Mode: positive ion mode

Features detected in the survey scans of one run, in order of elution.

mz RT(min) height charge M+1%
695.595 16.14 7.3e1 - -
497.385 16.14 7.3e1 - -
569.582 16.14 5.9e1 - -
431.329 16.14 5.8e1 - -
243.888 16.14 5.6e1 - -
716.707 16.14 3.2e1 - -
556.454 16.15 1.5e2 - -
546.483 16.15 1.4e2 - -
565.454 16.15 1.0e2 - -
354.290 16.15 7.1e1 - -
394.345 16.15 6.3e1 - -
444.349 16.15 5.3e1 - -
403.305 16.15 4.7e1 - -
803.626 16.15 4.4e1 - -
544.463 16.16 1.3e2 - -
612.520 16.16 1.3e2 - -
646.614 16.16 1.2e2 - -
655.556 16.16 1.1e2 - -
653.551 16.16 9.8e1 - -
582.597 16.16 9.6e1 - -
474.382 16.16 7.9e1 - -
484.485 16.16 7.5e1 - -
182.962 16.16 4.7e1 - -
597.613 16.16 4.4e1 - -
678.264 16.16 3.5e1 - -
112.088 16.16 2.9e1 - -
633.551 16.17 1.4e2 - -
569.472 16.17 1.4e2 - -
439.388 16.17 1.2e2 - -
516.440 16.17 1.1e2 - -
413.383 16.17 5.4e1 - -
402.293 16.17 5.3e1 - -
425.375 16.18 1.2e2 - -
650.637 16.18 9.8e1 - -
685.572 16.18 8.8e1 - -
409.355 16.18 8.3e1 - -
486.385 16.18 7.2e1 - -
353.286 16.18 6.8e1 - -
715.596 16.18 6.8e1 - -
688.646 16.18 6.2e1 - -
387.272 16.18 5.1e1 - -
373.246 16.18 3.2e1 - -
554.555 16.19 1.5e2 - -
452.397 16.19 1.4e2 - -
659.526 16.19 1.1e2 - -
427.389 16.19 1.0e2 - -
426.386 16.19 7.9e1 - -
367.308 16.19 7.9e1 - -
102.092 16.19 6.1e1 - -
631.537 16.19 1.4e2 - -
483.452 16.19 1.3e2 - -
411.360 16.19 1.2e2 - -
539.530 16.19 9.9e1 - -
581.576 16.19 9.2e1 - -
500.407 16.19 8.6e1 - -
683.584 16.19 7.9e1 - -
434.358 16.19 7.6e1 - -
313.234 16.19 6.0e1 - -
442.424 16.19 5.0e1 - -
744.591 16.19 4.9e1 - -
421.351 16.20 1.4e2 - -
490.422 16.20 1.2e2 - -
450.390 16.20 1.1e2 - -
526.527 16.20 1.0e2 - -
596.511 16.20 9.7e1 - -
672.538 16.20 7.7e1 - -
408.358 16.20 7.1e1 - -
714.568 16.20 6.9e1 - -
684.208 16.20 3.3e1 - -
553.444 16.21 1.1e2 - -
184.987 16.21 1.1e2 - -
626.537 16.21 1.1e2 - -
502.416 16.21 1.0e2 - -
698.608 16.21 1.0e2 - -
654.559 16.21 7.4e1 - -
426.394 16.21 6.7e1 - -
742.634 16.21 5.8e1 - -
405.311 16.21 4.6e1 - -
349.294 16.21 4.4e1 - -
702.699 16.21 3.7e1 - -
423.358 16.22 1.7e2 - -
549.501 16.22 1.6e2 - -
611.527 16.22 1.3e2 - -
546.493 16.22 1.3e2 - -
610.620 16.22 1.1e2 - -
469.441 16.22 9.4e1 - -
514.424 16.22 9.0e1 - -
380.319 16.22 8.9e1 - -
338.337 16.22 6.6e1 - -
727.612 16.22 5.6e1 - -
413.282 16.22 5.0e1 - -
395.343 16.22 4.5e1 - -
383.324 16.22 4.4e1 - -
622.600 16.23 1.6e2 - -
618.566 16.23 1.5e2 - -
607.553 16.23 1.5e2 - -
594.591 16.23 1.3e2 - -
425.374 16.23 1.3e2 - -
319.301 16.23 1.3e2 1 29
511.490 16.23 1.3e2 - -
584.496 16.23 1.2e2 - -
700.590 16.23 1.2e2 - -
539.438 16.23 1.2e2 - -
608.607 16.23 1.1e2 - -
476.405 16.23 1.1e2 - -
660.636 16.23 8.9e1 - -
375.271 16.23 5.8e1 - -
368.308 16.23 5.3e1 - -
182.965 16.23 5.0e1 - -
706.712 16.23 4.3e1 - -
195.122 16.23 3.7e1 - -
632.571 16.24 1.6e2 - -
542.436 16.24 1.6e2 - -
620.592 16.24 1.5e2 - -
466.409 16.24 1.4e2 - -
319.298 16.24 1.2e2 1 32
616.576 16.24 1.0e2 - -
474.392 16.24 7.5e1 - -
268.227 16.24 4.3e1 - -
435.362 16.24 1.7e2 - -
459.360 16.24 1.5e2 - -
144.984 16.24 1.5e2 - -
424.364 16.24 1.3e2 - -
377.295 16.24 1.1e2 - -
701.601 16.24 9.9e1 - -
457.349 16.24 9.0e1 - -
540.439 16.24 8.9e1 - -
791.620 16.24 4.8e1 - -
251.190 16.24 3.8e1 - -
382.328 16.24 3.7e1 - -
558.480 16.25 1.4e2 - -
645.545 16.25 1.3e2 - -
433.353 16.25 1.1e2 - -
669.554 16.25 8.7e1 - -
431.333 16.25 6.7e1 - -
790.602 16.25 6.4e1 - -
456.433 16.25 6.2e1 - -
586.498 16.26 1.5e2 - -
498.403 16.26 1.5e2 - -
612.525 16.26 1.3e2 - -
656.562 16.26 1.3e2 - -
540.535 16.26 1.2e2 - -
443.333 16.26 1.1e2 - -
596.603 16.26 1.0e2 - -
500.397 16.26 6.7e1 - -
215.127 16.26 4.1e1 - -
583.488 16.27 1.2e2 - -
653.538 16.27 9.5e1 - -
497.381 16.27 7.5e1 - -
353.289 16.27 7.2e1 - -
434.361 16.27 7.2e1 - -
710.631 16.27 6.2e1 - -
530.445 16.28 1.5e2 - -
597.511 16.28 1.4e2 - -
335.278 16.28 1.3e2 - -
540.543 16.28 1.2e2 - -
471.365 16.28 9.3e1 - -
273.169 16.28 7.7e1 - -
666.683 16.28 5.0e1 - -
453.406 16.29 1.6e2 - -
606.588 16.29 1.4e2 - -
712.618 16.29 8.2e1 - -
526.536 16.29 7.6e1 - -
365.283 16.29 7.5e1 - -
556.572 16.29 5.5e1 - -
745.609 16.29 5.0e1 - -
642.209 16.29 8.0e1 - -
432.350 16.29 4.6e1 - -
405.319 16.29 4.1e1 - -
599.511 16.30 1.4e2 - -
439.392 16.30 1.3e2 - -
630.199 16.30 1.0e2 - -
516.435 16.30 1.0e2 - -
542.558 16.30 4.5e1 - -
458.368 16.30 4.0e1 - -
387.265 16.30 3.5e1 - -
684.207 16.30 3.1e1 - -
494.455 16.31 1.6e2 - -
537.502 16.31 1.5e2 - -
633.558 16.31 1.5e2 - -
582.587 16.31 1.2e2 - -
641.532 16.31 1.2e2 - -
436.377 16.31 1.1e2 - -
553.438 16.31 1.0e2 - -
669.572 16.31 9.7e1 - -
640.556 16.31 9.0e1 - -
469.355 16.31 7.2e1 - -
644.604 16.31 7.1e1 - -
371.274 16.31 6.3e1 - -
587.498 16.32 1.7e2 - -
520.469 16.32 1.5e2 - -
518.448 16.32 1.4e2 - -
612.533 16.32 1.3e2 - -
626.542 16.32 1.1e2 - -
539.523 16.32 1.1e2 - -
622.621 16.32 1.0e2 - -
498.499 16.32 8.2e1 - -
802.630 16.32 4.5e1 - -
707.487 16.32 4.2e1 - -
610.177 16.32 3.9e1 - -
